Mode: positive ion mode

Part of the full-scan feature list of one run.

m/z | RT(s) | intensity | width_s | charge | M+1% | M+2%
146.166 | 42 | 1.9e2 | 5 | 1 | 10 | -
110.004 | 43 | 7.3e2 | 3 | - | - | -
114.990 | 43 | 1.5e2 | 4 | - | - | -
151.038 | 43 | 1.4e2 | 4 | - | - | -
223.990 | 43 | 3.9e2 | 4 | - | - | -
200.974 | 43 | 3.0e2 | 3 | 1 | 23 | 33
182.965 | 43 | 2.4e2 | 4 | - | - | -
128.022 | 43 | 1.8e2 | 4 | - | - | -
198.941 | 43 | 1.7e2 | 3 | - | - | -
224.994 | 43 | 1.4e2 | 4 | - | - | -
225.990 | 43 | 1.3e2 | 3 | 1 | 21 | -
111.012 | 44 | 2.8e2 | 4 | - | - | -
112.008 | 44 | 2.5e2 | 4 | - | - | -
114.102 | 44 | 3.4e2 | 3 | - | - | -
131.130 | 45 | 3.2e2 | 7 | 1 | 11 | -
320.868 | 46 | 7.4e2 | 2 | - | - | -
544.734 | 46 | 6.5e2 | 3 | - | - | -
794.620 | 47 | 2.3e2 | 3 | - | - | -
1310.342 | 47 | 1.6e2 | 2 | - | - | -
632.656 | 47 | 9.0e2 | 2 | - | - | -
380.767 | 47 | 8.9e2 | 3 | - | - | -
716.619 | 47 | 8.3e2 | 2 | - | - | -
718.619 | 47 | 6.3e2 | 3 | - | - | -
800.580 | 47 | 6.0e2 | 2 | - | - | -
634.655 | 47 | 5.9e2 | 2 | - | - | -
548.695 | 47 | 5.7e2 | 3 | - | - | -
802.581 | 47 | 5.0e2 | 2 | - | - | -
296.808 | 47 | 4.9e2 | 2 | - | - | -
806.547 | 47 | 4.8e2 | 2 | - | - | -
884.542 | 47 | 4.5e2 | 2 | - | - | -
722.584 | 47 | 4.4e2 | 2 | - | - | -
886.543 | 47 | 4.3e2 | 2 | 1 | 25 | -
382.768 | 47 | 4.1e2 | 2 | - | - | -
724.577 | 47 | 3.0e2 | 2 | - | - | -
550.694 | 47 | 3.0e2 | 4 | - | - | -
720.614 | 47 | 2.5e2 | 2 | - | - | -
972.496 | 47 | 2.1e2 | 2 | - | - | -
636.651 | 47 | 1.9e2 | 2 | - | - | -
1228.358 | 47 | 1.8e2 | 2 | - | - | -
969.514 | 47 | 1.4e2 | 3 | - | - | -
290.848 | 48 | 3.0e3 | 3 | - | - | -
206.883 | 48 | 1.8e3 | 3 | - | - | -
542.734 | 48 | 1.2e3 | 3 | 1 | 7 | -
122.924 | 48 | 1.1e3 | 4 | - | - | -
292.850 | 48 | 1.0e3 | 4 | - | - | -
458.772 | 48 | 9.4e2 | 4 | - | - | -
208.887 | 48 | 6.2e2 | 4 | - | - | -
460.772 | 48 | 4.3e2 | 4 | - | - | -
710.660 | 48 | 2.7e2 | 3 | - | - | -
878.583 | 48 | 2.2e2 | 3 | - | - | -
124.925 | 48 | 2.1e2 | 4 | - | - | -
374.811 | 48 | 1.8e2 | 3 | - | - | -
628.692 | 48 | 1.5e2 | 3 | - | - | -
294.850 | 48 | 1.4e2 | 3 | - | - | -
418.958 | 48 | 2.5e2 | 2 | - | - | -
876.532 | 48 | 1.6e2 | 2 | - | - | -
954.518 | 48 | 1.4e2 | 2 | - | - | -
251.032 | 49 | 1.2e3 | 2 | - | - | -
208.975 | 49 | 8.5e2 | 2 | - | - | -
181.964 | 49 | 5.3e2 | 2 | - | - | -
112.897 | 49 | 5.1e2 | 2 | - | - | -
114.896 | 49 | 2.7e2 | 2 | - | - | -
213.076 | 49 | 5.4e2 | 2 | - | - | -
185.034 | 50 | 1.4e3 | 2 | - | - | -
323.942 | 50 | 3.4e2 | 2 | - | - | -
139.917 | 50 | 1.9e2 | 2 | - | - | -
130.047 | 51 | 6.9e2 | 5 | - | - | -
258.112 | 51 | 2.1e2 | 3 | - | - | -
174.895 | 51 | 1.9e2 | 7 | - | - | -
104.101 | 51 | 6.5e2 | 4 | - | - | -
148.061 | 52 | 4.8e2 | 4 | - | - | -
219.028 | 52 | 2.6e2 | 4 | - | - | -
159.077 | 52 | 1.9e2 | 3 | - | - | -
214.060 | 52 | 1.4e2 | 4 | - | - | -
263.017 | 55 | 5.2e2 | 8 | - | - | -
246.063 | 55 | 2.6e2 | 3 | 1 | 24 | -
517.013 | 55 | 2.3e2 | 3 | - | - | -
458.189 | 55 | 6.1e2 | 2 | - | - | -
490.180 | 55 | 3.5e2 | 3 | 1 | 24 | -
117.074 | 55 | 2.3e2 | 3 | - | - | -
382.083 | 56 | 6.6e2 | 4 | - | - | -
723.202 | 56 | 4.2e2 | 3 | - | - | -
438.056 | 56 | 3.9e2 | 2 | - | - | -
325.111 | 56 | 3.6e2 | 3 | - | - | -
783.226 | 56 | 3.0e2 | 2 | - | - | -
1065.330 | 56 | 2.3e2 | 2 | 1 | 35 | -
145.053 | 56 | 1.4e2 | 3 | - | - | -
343.125 | 56 | 1.3e2 | 2 | - | - | -
358.099 | 56 | 1.1e3 | 2 | 1 | 18 | -
476.014 | 56 | 8.5e2 | 2 | 1 | 16 | -
396.055 | 56 | 8.4e2 | 3 | 1 | 19 | -
244.094 | 56 | 5.6e2 | 2 | 1 | 14 | -
664.123 | 56 | 3.7e2 | 3 | - | - | -
834.102 | 56 | 3.1e2 | 2 | - | - | -
818.138 | 56 | 2.5e2 | 2 | - | - | -
127.041 | 56 | 1.8e2 | 3 | - | - | -
1101.182 | 56 | 1.5e2 | 2 | - | - | -
182.033 | 56 | 1.3e2 | 2 | - | - | -
198.045 | 56 | 1.3e2 | 2 | - | - | -
836.104 | 56 | 1.3e2 | 4 | - | - | -
197.052 | 56 | 1.2e2 | 3 | - | - | -
543.130 | 57 | 2.7e2 | 3 | - | - | -
513.971 | 57 | 3.3e2 | 4 | 1 | 20 | 35
118.087 | 59 | 1.3e2 | 6 | - | - | -
118.087 | 78 | 2.3e2 | 3 | - | - | -
277.032 | 78 | 1.4e2 | 11 | - | - | -
130.085 | 79 | 3.3e2 | 2 | - | - | -
141.961 | 83 | 1.3e2 | 100 | - | - | -
615.181 | 88 | 1.2e2 | 6 | - | - | -
309.097 | 88 | 6.4e2 | 8 | - | - | -
179.049 | 88 | 4.1e2 | 8 | 1 | 9 | 9
233.061 | 88 | 1.6e2 | 8 | - | - | -
162.023 | 88 | 1.3e2 | 7 | - | - | -
308.078 | 89 | 2.1e3 | 6 | - | - | -
310.092 | 89 | 3.5e2 | 8 | - | - | -
745.146 | 90 | 2.1e2 | 6 | 1 | 33 | -
664.127 | 90 | 1.6e2 | 5 | - | - | -
482.109 | 91 | 1.6e2 | 7 | 1 | 22 | -
683.003 | 93 | 1.6e2 | 5 | 1 | 55 | 33
396.056 | 94 | 2.0e2 | 5 | - | - | -
411.015 | 94 | 1.9e2 | 6 | 1 | 27 | 15
928.032 | 94 | 1.2e2 | 3 | 1 | 66 | 54
196.047 | 94 | 6.6e2 | 6 | 1 | 12 | 13
358.100 | 94 | 5.8e2 | 5 | 1 | 15 | -
491.979 | 94 | 1.9e2 | 7 | 1 | 25 | 34
228.969 | 101 | 1.3e2 | 6 | - | - | -
332.134 | 110 | 6.2e2 | 3 | - | - | -
307.080 | 113 | 5.9e2 | 4 | 2 | 29 | -
484.120 | 113 | 2.1e2 | 4 | 1 | 22 | -
182.082 | 113 | 2.0e2 | 4 | 1 | 15 | -
308.088 | 113 | 1.8e2 | 4 | 1 | 17 | -
165.057 | 114 | 1.3e2 | 5 | - | - | -
132.102 | 118 | 2.6e2 | 3 | 1 | 9 | -
210.065 | 119 | 1.3e2 | 4 | 1 | 14 | -
121.065 | 120 | 2.4e2 | 3 | - | - | -
132.102 | 124 | 3.1e2 | 3 | - | - | -
180.089 | 131 | 2.0e2 | 3 | - | - | -
538.130 | 139 | 6.1e2 | 3 | 1 | 28 | 18
146.063 | 143 | 1.7e2 | 3 | - | - | -
226.071 | 144 | 4.9e2 | 3 | - | - | -
209.047 | 145 | 1.2e2 | 3 | - | - | -
210.078 | 146 | 2.9e2 | 2 | - | - | -
240.050 | 153 | 6.4e2 | 3 | 1 | 16 | -
166.084 | 154 | 6.3e2 | 3 | - | - | -
158.083 | 158 | 1.3e2 | 5 | - | - | -
384.117 | 159 | 1.8e2 | 3 | 1 | 22 | -
370.003 | 159 | 1.5e2 | 3 | - | - | -
178.091 | 161 | 2.3e2 | 2 | - | - | -
161.065 | 161 | 1.5e2 | 3 | - | - | -
220.122 | 162 | 1.4e2 | 3 | - | - | -
125.025 | 165 | 1.6e2 | 3 | - | - | -
400.153 | 169 | 2.4e2 | 3 | - | - | -
400.147 | 170 | 2.3e2 | 4 | - | - | -
188.112 | 170 | 2.0e2 | 3 | - | - | -
113.965 | 180 | 1.3e2 | 79 | - | - | -
342.104 | 185 | 6.7e2 | 3 | - | - | -
180.053 | 185 | 6.0e2 | 3 | - | - | -
324.096 | 185 | 4.1e2 | 3 | 1 | 15 | 15
536.134 | 185 | 3.9e2 | 2 | - | - | -
395.019 | 185 | 3.3e2 | 4 | - | - | -
162.042 | 185 | 2.8e2 | 4 | 1 | 14 | 11
475.983 | 185 | 2.6e2 | 4 | - | - | -
763.169 | 185 | 2.5e2 | 3 | - | - | -
132.049 | 185 | 2.2e2 | 3 | - | - | -
474.975 | 185 | 1.5e2 | 3 | - | - | -
446.021 | 185 | 2.2e2 | 3 | - | - | -
392.151 | 188 | 2.6e2 | 3 | 1 | 19 | -
188.073 | 194 | 3.2e2 | 3 | - | - | -
205.099 | 194 | 1.6e2 | 3 | - | - | -
158.963 | 198 | 1.8e2 | 15 | - | - | -
252.109 | 200 | 1.0e3 | 4 | 1 | 22 | 20
548.042 | 200 | 1.6e2 | 4 | 1 | 24 | 30
414.161 | 201 | 1.7e3 | 3 | 1 | 22 | 14
862.230 | 201 | 8.0e2 | 3 | 1 | 42 | -
494.123 | 201 | 1.9e2 | 3 | 1 | 19 | -
207.055 | 201 | 1.3e3 | 2 | - | - | -
369.112 | 201 | 1.2e3 | 3 | 1 | 21 | 9
817.181 | 201 | 4.6e2 | 3 | 1 | 45 | 20
498.170 | 201 | 4.1e2 | 2 | 1 | 29 | -
208.064 | 201 | 2.7e2 | 4 | - | - | -
209.061 | 201 | 1.3e2 | 4 | - | - | -
130.065 | 202 | 4.8e2 | 4 | - | - | -
502.990 | 202 | 2.5e2 | 5 | 1 | 28 | 34
422.026 | 202 | 2.3e2 | 5 | 1 | 36 | 10
249.089 | 210 | 2.6e2 | 3 | 1 | 19 | -
113.966 | 214 | 1.4e2 | 349 | 1 | 15 | 11
595.170 | 224 | 3.7e2 | 3 | 1 | 28 | -
741.232 | 224 | 1.4e3 | 3 | 1 | 39 | 10
773.219 | 224 | 3.3e2 | 3 | 1 | 44 | -
433.116 | 224 | 2.9e2 | 3 | 1 | 24 | -
364.127 | 225 | 1.8e2 | 2 | - | - | -
440.045 | 230 | 3.2e2 | 4 | - | - | -
664.114 | 230 | 3.0e2 | 3 | - | - | -
208.072 | 230 | 2.9e2 | 3 | - | - | -
441.051 | 230 | 2.5e2 | 4 | 1 | 23 | -
665.123 | 230 | 2.4e2 | 3 | - | - | -
386.125 | 230 | 2.4e2 | 4 | - | - | -
635.161 | 230 | 2.4e2 | 3 | 1 | 37 | -
790.287 | 230 | 2.1e2 | 3 | 1 | 38 | -
411.091 | 230 | 1.8e2 | 4 | - | - | -
